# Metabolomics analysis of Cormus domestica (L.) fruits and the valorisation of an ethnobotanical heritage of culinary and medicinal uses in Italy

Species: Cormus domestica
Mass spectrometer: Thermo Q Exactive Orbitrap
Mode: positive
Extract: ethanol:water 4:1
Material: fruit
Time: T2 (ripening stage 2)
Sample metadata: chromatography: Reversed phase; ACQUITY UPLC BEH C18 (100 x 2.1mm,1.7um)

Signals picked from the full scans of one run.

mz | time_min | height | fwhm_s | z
173.9847 | 8.44 | 3.7e6 | 3 | -
140.0680 | 8.44 | 1.6e6 | 100 | -
249.1459 | 8.46 | 7.7e6 | 3 | 1
309.2033 | 8.46 | 4.5e6 | 3 | 1
173.9846 | 8.46 | 3.7e6 | 1 | -
227.1638 | 8.46 | 2.5e6 | 3 | 1
209.1535 | 8.46 | 1.3e6 | 3 | -
343.2088 | 8.46 | 1.2e6 | 3 | -
351.1774 | 8.47 | 1.4e6 | 3 | 1
249.1094 | 8.47 | 1.1e6 | 3 | -
158.0123 | 8.48 | 5.6e6 | 131 | -
173.9847 | 8.49 | 3.8e6 | 3 | -
151.0050 | 8.49 | 3.7e6 | 146 | -
181.9787 | 8.49 | 4.8e6 | 244 | -
317.1721 | 8.50 | 3.0e6 | 3 | 1
277.1793 | 8.50 | 1.3e6 | 4 | 1
143.1065 | 8.51 | 4.5e6 | 3 | 1
253.1408 | 8.51 | 8.3e6 | 3 | 1
141.9584 | 8.51 | 2.5e6 | 3 | -
437.1930 | 8.52 | 4.7e6 | 3 | 1
415.2111 | 8.52 | 1.5e6 | 3 | 1
173.9847 | 8.52 | 3.8e6 | 2 | -
118.9788 | 8.54 | 4.9e6 | 245 | -
252.2319 | 8.54 | 4.5e6 | 3 | 1
306.2636 | 8.54 | 1.4e6 | 3 | -
307.2241 | 8.55 | 4.5e6 | 3 | 1
348.3258 | 8.55 | 3.9e6 | 3 | 1
227.1612 | 8.55 | 1.5e6 | 3 | -
181.1221 | 8.55 | 1.2e6 | 4 | -
263.1615 | 8.56 | 1.0e6 | 4 | -
245.1146 | 8.57 | 7.6e6 | 3 | 1
346.3102 | 8.57 | 5.4e6 | 3 | 1
173.9847 | 8.57 | 3.7e6 | 2 | -
105.0334 | 8.57 | 2.8e6 | 3 | -
167.0702 | 8.57 | 1.3e6 | 3 | -
228.2319 | 8.58 | 1.2e6 | 4 | -
341.1568 | 8.60 | 5.3e6 | 3 | 1
309.2034 | 8.61 | 2.2e6 | 4 | 1
253.1796 | 8.61 | 1.7e6 | 4 | 1
162.9914 | 8.61 | 1.4e6 | 8 | -
275.1614 | 8.62 | 2.2e6 | 4 | 1
615.4032 | 8.62 | 2.1e6 | 3 | 1
637.3849 | 8.62 | 1.2e6 | 3 | 1
258.2789 | 8.63 | 1.1e6 | 3 | -
173.9847 | 8.63 | 3.8e6 | 4 | -
228.2683 | 8.64 | 1.2e6 | 3 | -
253.1407 | 8.65 | 5.9e6 | 3 | 1
231.1588 | 8.65 | 2.6e6 | 3 | 1
281.1721 | 8.65 | 1.1e6 | 3 | -
129.1272 | 8.65 | 2.4e6 | 3 | -
335.2189 | 8.66 | 3.9e6 | 4 | 1
173.0780 | 8.66 | 1.1e6 | 102 | -
277.1793 | 8.66 | 1.3e6 | 3 | -
221.1506 | 8.66 | 1.2e6 | 3 | -
299.1615 | 8.67 | 4.1e6 | 3 | 1
221.1170 | 8.67 | 2.2e6 | 2 | 1
267.1563 | 8.67 | 1.6e6 | 3 | -
199.1690 | 8.67 | 4.6e6 | 3 | 1
111.1167 | 8.67 | 3.8e6 | 3 | 1
217.1795 | 8.67 | 1.2e6 | 3 | -
349.1982 | 8.67 | 1.2e6 | 4 | 1
173.9847 | 8.68 | 3.5e6 | 3 | -
162.9914 | 8.68 | 1.3e6 | 2 | -
274.2737 | 8.69 | 1.7e6 | 3 | 1
251.1977 | 8.69 | 1.4e6 | 4 | -
348.3257 | 8.70 | 4.5e6 | 3 | 1
173.9846 | 8.70 | 3.6e6 | 3 | -
141.9584 | 8.70 | 2.5e6 | 14 | -
194.1512 | 8.71 | 1.4e6 | 3 | -
172.1693 | 8.72 | 3.7e6 | 3 | 1
273.1094 | 8.73 | 1.1e6 | 2 | -
162.9914 | 8.73 | 1.4e6 | 4 | -
290.2839 | 8.75 | 2.0e6 | 3 | 1
135.0801 | 8.76 | 3.3e6 | 1 | -
243.0957 | 8.76 | 3.1e6 | 3 | 2
628.4566 | 8.76 | 1.7e6 | 2 | 1
338.2605 | 8.76 | 2.2e6 | 4 | 1
474.2845 | 8.77 | 9.7e6 | 3 | 1
499.1634 | 8.77 | 3.9e6 | 3 | 1
846.4416 | 8.77 | 3.2e6 | 3 | 1
488.3002 | 8.77 | 2.7e6 | 3 | 1
523.1300 | 8.77 | 1.9e6 | 3 | 1
505.1804 | 8.77 | 1.8e6 | 3 | 1
299.1488 | 8.77 | 1.4e6 | 3 | -
515.1358 | 8.77 | 1.2e6 | 3 | 1
107.0854 | 8.77 | 1.1e6 | 4 | -
483.1860 | 8.77 | 1.1e6 | 3 | 1
476.2638 | 8.77 | 8.4e6 | 3 | 1
462.2482 | 8.77 | 5.7e6 | 2 | 1
446.2534 | 8.77 | 5.5e6 | 4 | 1
119.0852 | 8.77 | 5.3e6 | 3 | 1
444.2376 | 8.77 | 5.2e6 | 2 | 1
135.0801 | 8.77 | 4.0e6 | 2 | 1
281.1381 | 8.77 | 3.0e6 | 3 | 1
460.2688 | 8.78 | 1.0e7 | 4 | 1
867.3707 | 8.78 | 3.3e6 | 3 | 1
346.3101 | 8.78 | 8.7e6 | 3 | 1
162.9914 | 8.78 | 1.3e6 | 3 | -
614.4407 | 8.81 | 1.3e6 | 2 | 1
419.2398 | 8.83 | 1.2e6 | 3 | 1
207.1350 | 8.84 | 1.1e6 | 3 | -
348.3256 | 8.84 | 5.2e6 | 3 | 1
173.9847 | 8.85 | 3.7e6 | 12 | -
318.2787 | 8.85 | 2.2e6 | 3 | 1
185.9744 | 8.85 | 2.0e6 | 244 | -
162.9914 | 8.85 | 1.3e6 | 3 | -
223.1663 | 8.85 | 2.3e6 | 3 | -
323.2189 | 8.86 | 3.4e6 | 4 | 1
256.2630 | 8.86 | 2.3e6 | 18 | 1
231.2458 | 8.86 | 1.6e6 | 3 | -
186.2213 | 8.86 | 1.4e6 | 3 | -
280.2631 | 8.86 | 1.0e6 | 2 | -
252.2294 | 8.87 | 7.2e6 | 3 | 1
296.2193 | 8.87 | 2.5e6 | 3 | -
228.1957 | 8.87 | 1.4e6 | 3 | -
212.2369 | 8.87 | 1.3e6 | 3 | -
338.2603 | 8.88 | 1.9e6 | 3 | 1
301.2846 | 8.88 | 1.5e6 | 3 | -
186.1850 | 8.89 | 1.7e6 | 3 | -
241.1768 | 8.90 | 1.4e6 | 3 | -
361.1980 | 8.90 | 1.2e6 | 3 | -
279.1927 | 8.91 | 9.1e6 | 3 | 1
271.2264 | 8.91 | 2.8e6 | 3 | 1
237.1456 | 8.91 | 1.3e6 | 4 | -
247.1665 | 8.91 | 1.2e6 | 3 | -
257.2107 | 8.92 | 1.6e6 | 6 | 1
254.2474 | 8.94 | 6.7e6 | 3 | 1
132.9580 | 8.94 | 3.9e6 | 245 | -
265.1770 | 8.94 | 1.8e6 | 5 | 1
162.9914 | 8.94 | 1.4e6 | 6 | -
198.1849 | 8.94 | 1.0e6 | 3 | -
249.1821 | 8.95 | 5.0e6 | 3 | 1
129.0520 | 8.95 | 4.1e6 | 17 | -
141.9583 | 8.95 | 2.2e6 | 8 | -
347.1249 | 8.95 | 1.2e6 | 2 | -
191.1791 | 8.95 | 1.1e6 | 3 | -
74.0963 | 8.95 | 6.0e6 | 122 | -
299.1615 | 8.96 | 6.1e6 | 3 | 1
221.1169 | 8.96 | 2.5e6 | 3 | 1
337.2345 | 8.96 | 1.3e6 | 8 | -
294.2061 | 8.96 | 2.4e6 | 3 | 1
173.9847 | 8.97 | 3.5e6 | 8 | -
338.2603 | 8.97 | 2.2e6 | 3 | 1
162.9913 | 8.97 | 1.5e6 | 2 | -
297.2421 | 8.98 | 2.8e6 | 3 | 1
267.1563 | 8.98 | 1.2e6 | 5 | -
102.1276 | 8.99 | 6.0e6 | 133 | -
319.2240 | 8.99 | 4.9e6 | 3 | 1
415.2110 | 8.99 | 4.4e6 | 3 | 1
149.0959 | 8.99 | 3.5e6 | 3 | 1
359.2399 | 9.00 | 6.1e6 | 2 | 1
354.2845 | 9.00 | 3.3e6 | 3 | 1
453.1668 | 9.00 | 2.5e6 | 3 | 1
346.3100 | 9.02 | 9.1e6 | 3 | 1
230.2475 | 9.02 | 6.0e6 | 3 | 1
90.9765 | 9.02 | 4.8e6 | 65 | -
88.1119 | 9.03 | 3.3e6 | 109 | -
259.1665 | 9.03 | 1.5e6 | 3 | -
269.1719 | 9.03 | 1.0e6 | 3 | -
249.1821 | 9.04 | 5.8e6 | 3 | 1
325.1981 | 9.04 | 1.9e6 | 3 | 1
311.1612 | 9.04 | 1.2e6 | 7 | -
191.1791 | 9.04 | 1.2e6 | 3 | -
209.1534 | 9.04 | 1.1e6 | 3 | -
318.2787 | 9.04 | 4.8e6 | 3 | 1
140.9522 | 9.05 | 7.3e6 | 146 | -
338.2607 | 9.05 | 2.8e6 | 3 | 1
221.1895 | 9.05 | 1.1e6 | 3 | -
76.0736 | 9.07 | 3.0e6 | 1 | -
241.1770 | 9.07 | 5.3e6 | 3 | 1
183.1351 | 9.07 | 2.8e6 | 3 | -
348.3255 | 9.08 | 5.3e6 | 3 | 1
145.0492 | 9.08 | 3.1e6 | 1 | 1
76.0736 | 9.08 | 3.4e6 | 2 | -
212.2368 | 9.08 | 2.6e6 | 3 | 1
134.0961 | 9.08 | 1.4e6 | 3 | -
141.9582 | 9.09 | 2.1e6 | 2 | -
91.0523 | 9.09 | 2.9e6 | 3 | -
506.3836 | 9.09 | 1.4e6 | 3 | 1
183.9757 | 9.10 | 2.8e6 | 245 | -
471.3463 | 9.10 | 8.6e6 | 3 | 1
579.3268 | 9.10 | 1.6e6 | 3 | 1
605.3349 | 9.10 | 1.4e6 | 3 | 1
292.2238 | 9.10 | 1.3e6 | 5 | -
453.3358 | 9.11 | 2.7e6 | 3 | 1
325.1980 | 9.11 | 2.5e6 | 2 | 1
141.9583 | 9.11 | 1.8e6 | 2 | -
425.3410 | 9.11 | 1.2e6 | 3 | 1
173.9847 | 9.11 | 3.3e6 | 97 | -
272.2582 | 9.11 | 2.3e6 | 3 | 1
267.1563 | 9.11 | 1.4e6 | 3 | -
294.2398 | 9.11 | 1.2e6 | 2 | -
145.0493 | 9.12 | 3.4e6 | 53 | -
349.0596 | 9.12 | 1.3e6 | 3 | -
141.9583 | 9.14 | 2.0e6 | 1 | -
302.2839 | 9.14 | 2.7e6 | 3 | 1
257.1508 | 9.15 | 2.3e6 | 2 | 1
102.9701 | 9.15 | 1.4e6 | 200 | -
338.2599 | 9.17 | 2.8e6 | 3 | 1
331.1876 | 9.17 | 1.5e6 | 3 | 1
365.1355 | 9.17 | 2.2e6 | 3 | 1
299.1615 | 9.18 | 8.2e6 | 3 | 1
277.1796 | 9.18 | 7.1e6 | 3 | 1
161.0958 | 9.18 | 1.6e6 | 3 | -
271.1664 | 9.18 | 1.6e6 | 3 | -
140.0680 | 9.19 | 1.6e6 | 25 | -
162.9914 | 9.19 | 1.5e6 | 13 | -
489.3568 | 9.19 | 2.0e6 | 3 | 1
290.2839 | 9.19 | 1.9e6 | 3 | 1
471.3463 | 9.19 | 1.3e6 | 2 | 1
348.3257 | 9.20 | 9.0e6 | 3 | 1
437.1929 | 9.20 | 3.9e6 | 3 | 1
361.1980 | 9.22 | 1.2e6 | 3 | 1
293.2085 | 9.22 | 2.5e6 | 4 | 1
267.1564 | 9.22 | 1.6e6 | 3 | 1
287.1979 | 9.23 | 1.3e6 | 3 | 1
365.2771 | 9.24 | 8.5e6 | 3 | 1
249.1847 | 9.24 | 4.0e6 | 3 | 1
301.1772 | 9.24 | 1.4e6 | 3 | -
343.2952 | 9.25 | 9.0e6 | 3 | 1
271.1665 | 9.25 | 1.8e6 | 3 | 1
345.2033 | 9.26 | 1.0e7 | 3 | 1
323.2213 | 9.26 | 8.4e6 | 2 | 1
162.9914 | 9.26 | 1.4e6 | 5 | -
281.1720 | 9.27 | 1.4e6 | 4 | -
309.2033 | 9.27 | 3.0e6 | 3 | 1
453.3357 | 9.27 | 2.6e6 | 3 | 1
285.2033 | 9.27 | 1.2e6 | 2 | -
393.2607 | 9.28 | 1.2e6 | 4 | 1
306.2788 | 9.29 | 6.8e6 | 3 | 1
335.2189 | 9.29 | 3.1e6 | 4 | 1
219.1740 | 9.29 | 1.6e6 | 3 | -
267.1563 | 9.29 | 1.6e6 | 3 | -
162.9914 | 9.29 | 1.5e6 | 3 | -
191.0852 | 9.30 | 4.2e6 | 2 | 1
256.2631 | 9.30 | 2.4e6 | 4 | 1
437.1929 | 9.30 | 1.8e6 | 4 | -
279.1928 | 9.30 | 1.4e6 | 10 | 1
277.1197 | 9.30 | 1.4e6 | 3 | -
225.1821 | 9.31 | 1.1e6 | 3 | -
221.1507 | 9.32 | 1.6e6 | 3 | -
349.2345 | 9.33 | 1.9e6 | 5 | 1
338.2661 | 9.34 | 1.4e6 | 3 | -
163.0751 | 9.34 | 4.2e6 | 4 | 1
141.9584 | 9.34 | 1.9e6 | 7 | -
381.2608 | 9.34 | 1.8e6 | 4 | 1
343.1537 | 9.34 | 1.5e6 | 4 | 1
273.1458 | 9.35 | 3.2e6 | 3 | 1
195.1016 | 9.35 | 3.4e6 | 3 | 1
379.2450 | 9.35 | 2.7e6 | 3 | 1
200.2006 | 9.36 | 1.6e6 | 3 | -
256.2995 | 9.36 | 2.6e6 | 3 | 1
509.3233 | 9.37 | 5.1e6 | 3 | 1
553.3498 | 9.37 | 1.1e6 | 3 | 1
161.0958 | 9.37 | 2.8e6 | 5 | 1
318.3152 | 9.37 | 2.6e6 | 3 | 1
201.0883 | 9.38 | 3.5e6 | 3 | 1
159.1166 | 9.38 | 2.6e6 | 3 | 1
255.1926 | 9.38 | 1.5e6 | 4 | -
284.2218 | 9.38 | 1.4e6 | 3 | -
305.1507 | 9.38 | 1.4e6 | 3 | -
177.1271 | 9.38 | 1.4e6 | 3 | -
312.2530 | 9.38 | 1.3e6 | 2 | -
141.9583 | 9.39 | 1.9e6 | 2 | -
273.1822 | 9.40 | 1.3e6 | 3 | -
296.2582 | 9.40 | 1.2e6 | 3 | -
255.2427 | 9.41 | 1.7e6 | 3 | 1
162.9914 | 9.41 | 1.3e6 | 6 | -
251.1639 | 9.42 | 1.3e6 | 3 | -
342.3726 | 9.43 | 1.2e6 | 3 | -
511.3389 | 9.44 | 7.2e6 | 3 | 1
789.4906 | 9.44 | 1.3e6 | 2 | 1
489.3569 | 9.44 | 1.2e6 | 2 | 1
163.0387 | 9.45 | 7.3e6 | 2 | 1
181.0493 | 9.45 | 5.7e6 | 2 | 1
579.2923 | 9.45 | 4.7e6 | 2 | 1
205.0857 | 9.45 | 4.0e6 | 2 | 1
324.2165 | 9.45 | 3.7e6 | 2 | 1
317.1147 | 9.45 | 3.0e6 | 3 | 1
338.2321 | 9.45 | 2.4e6 | 3 | 1
363.1110 | 9.45 | 1.4e6 | 2 | -
453.3357 | 9.45 | 1.3e6 | 2 | 1
369.1281 | 9.45 | 1.3e6 | 2 | -
217.1041 | 9.45 | 1.0e6 | 31 | -
291.2292 | 9.45 | 1.0e7 | 3 | 1
269.2472 | 9.45 | 4.7e6 | 3 | 1
162.9914 | 9.45 | 1.3e6 | 3 | -
305.2108 | 9.46 | 7.6e6 | 3 | 1
349.2709 | 9.47 | 4.6e6 | 3 | 1
338.2661 | 9.47 | 3.5e6 | 3 | 1
313.1431 | 9.48 | 3.1e6 | 3 | 1
291.1933 | 9.48 | 1.5e6 | 4 | 1
335.1250 | 9.48 | 9.5e6 | 3 | 1
348.3257 | 9.48 | 9.2e6 | 3 | 1
326.2452 | 9.48 | 1.9e6 | 3 | -
98.9840 | 9.48 | 1.6e6 | 4 | -
318.2400 | 9.49 | 4.5e6 | 5 | 1
280.2609 | 9.50 | 4.8e6 | 3 | 1
296.2581 | 9.50 | 1.7e6 | 3 | 1
524.4432 | 9.50 | 1.5e6 | 2 | 1
271.2199 | 9.50 | 1.2e6 | 3 | -
295.1667 | 9.50 | 1.6e6 | 3 | 1
515.5505 | 9.51 | 9.7e6 | 2 | 1
255.1927 | 9.51 | 1.1e6 | 3 | -
240.2682 | 9.51 | 1.0e6 | 3 | -
281.1721 | 9.51 | 8.5e6 | 3 | 1
259.1902 | 9.51 | 2.8e6 | 3 | 1
323.2191 | 9.51 | 1.1e6 | 4 | -
121.0282 | 9.52 | 1.2e6 | 3 | -
310.2349 | 9.52 | 2.6e6 | 3 | 1
363.1109 | 9.52 | 2.4e6 | 3 | 1
310.2006 | 9.52 | 1.2e6 | 3 | -
387.0775 | 9.52 | 1.2e6 | 2 | -
317.1146 | 9.53 | 5.5e6 | 3 | 1
324.2164 | 9.53 | 4.7e6 | 3 | 1
338.2320 | 9.53 | 4.0e6 | 3 | 1
369.1280 | 9.53 | 2.0e6 | 3 | 1
288.2531 | 9.53 | 1.5e6 | 2 | -
265.1770 | 9.53 | 1.1e6 | 3 | -
338.2661 | 9.54 | 6.5e6 | 3 | 1
251.2003 | 9.54 | 6.4e6 | 3 | 1
377.2657 | 9.54 | 2.6e6 | 4 | 1
347.2551 | 9.54 | 1.4e6 | 3 | 1
191.1791 | 9.54 | 1.3e6 | 3 | -
292.2243 | 9.55 | 1.1e6 | 2 | -
162.9914 | 9.56 | 1.2e6 | 3 | -
493.3283 | 9.57 | 2.1e6 | 2 | 1
378.2483 | 9.59 | 1.6e6 | 2 | -
273.1846 | 9.60 | 8.7e6 | 3 | 1
361.2216 | 9.60 | 4.9e6 | 3 | 1
346.3098 | 9.60 | 1.6e6 | 3 | 1
162.9914 | 9.60 | 1.3e6 | 9 | -
320.2559 | 9.61 | 2.3e6 | 4 | 1
495.3441 | 9.61 | 2.0e6 | 3 | 1
258.2789 | 9.61 | 4.0e6 | 3 | 1
293.1720 | 9.61 | 3.5e6 | 3 | 1
473.3618 | 9.61 | 1.2e6 | 3 | 1
200.2006 | 9.62 | 9.5e6 | 3 | 1
348.3256 | 9.62 | 5.1e6 | 3 | 1
222.1825 | 9.62 | 5.0e6 | 2 | 1
141.9583 | 9.62 | 1.7e6 | 9 | -
91.0524 | 9.62 | 1.5e6 | 3 | -
283.2822 | 9.63 | 3.3e6 | 7 | -
285.2421 | 9.63 | 3.2e6 | 3 | 1
91.0543 | 9.63 | 3.1e6 | 3 | -
83.0815 | 9.63 | 1.6e6 | 3 | -
293.2085 | 9.63 | 6.6e6 | 3 | 1
271.2263 | 9.64 | 1.8e6 | 3 | -
141.9583 | 9.64 | 1.5e6 | 4 | -
287.1978 | 9.67 | 1.5e6 | 3 | -
473.3619 | 9.67 | 2.4e6 | 3 | 1
455.3513 | 9.67 | 1.9e6 | 3 | 1
365.2658 | 9.68 | 4.2e6 | 5 | 1
284.3308 | 9.68 | 1.8e6 | 3 | 1
493.3282 | 9.68 | 1.5e6 | 3 | 1
318.2399 | 9.70 | 2.3e6 | 6 | 1
185.1143 | 9.71 | 1.4e6 | 52 | -
303.1692 | 9.71 | 1.3e6 | 2 | -
173.0781 | 9.71 | 1.2e6 | 17 | -
379.2814 | 9.71 | 1.2e6 | 4 | 1
299.2578 | 9.72 | 1.3e6 | 4 | 1
313.2733 | 9.72 | 2.3e6 | 4 | 1
265.1771 | 9.72 | 1.6e6 | 2 | -
321.2397 | 9.73 | 8.6e6 | 3 | 1
141.9583 | 9.73 | 1.6e6 | 3 | -
281.2472 | 9.73 | 1.1e6 | 6 | 1
467.3490 | 9.73 | 1.7e6 | 3 | 1
320.2556 | 9.74 | 5.6e6 | 4 | 1
214.2162 | 9.74 | 1.5e6 | 2 | -
340.2819 | 9.75 | 9.2e6 | 3 | 1
280.2632 | 9.75 | 2.3e6 | 3 | 1
255.2315 | 9.75 | 1.5e6 | 6 | 1
141.9583 | 9.75 | 1.5e6 | 4 | -
315.1928 | 9.75 | 6.4e6 | 2 | 1
310.2373 | 9.75 | 3.1e6 | 2 | 1
311.1615 | 9.75 | 1.6e6 | 2 | -
162.9914 | 9.75 | 1.2e6 | 2 | -
302.2323 | 9.75 | 1.2e6 | 2 | -
107.0490 | 9.75 | 1.1e6 | 2 | -
290.2323 | 9.76 | 4.8e6 | 2 | 1
231.1588 | 9.76 | 2.6e6 | 2 | -
349.2345 | 9.76 | 2.3e6 | 4 | 1
511.3389 | 9.76 | 1.7e6 | 2 | 1
139.1115 | 9.76 | 1.3e6 | 3 | -
228.2319 | 9.76 | 1.2e6 | 3 | -
361.2708 | 9.76 | 4.6e6 | 3 | 1
291.1929 | 9.76 | 2.2e6 | 3 | 1
283.1488 | 9.77 | 4.6e6 | 2 | 1
339.2890 | 9.77 | 3.4e6 | 2 | 1
317.2084 | 9.78 | 8.1e6 | 2 | 1
305.1308 | 9.78 | 3.1e6 | 3 | 1
277.2159 | 9.78 | 1.4e6 | 3 | -
247.2265 | 9.78 | 1.3e6 | 2 | -
107.0701 | 9.78 | 1.1e6 | 3 | -
269.2084 | 9.78 | 8.9e6 | 2 | 1
74.0963 | 9.78 | 8.6e6 | 51 | -
434.2558 | 9.78 | 2.1e6 | 3 | 2
412.2427 | 9.78 | 1.3e6 | 3 | 2
342.2999 | 9.79 | 5.4e6 | 3 | 1
478.2820 | 9.79 | 3.3e6 | 3 | 2
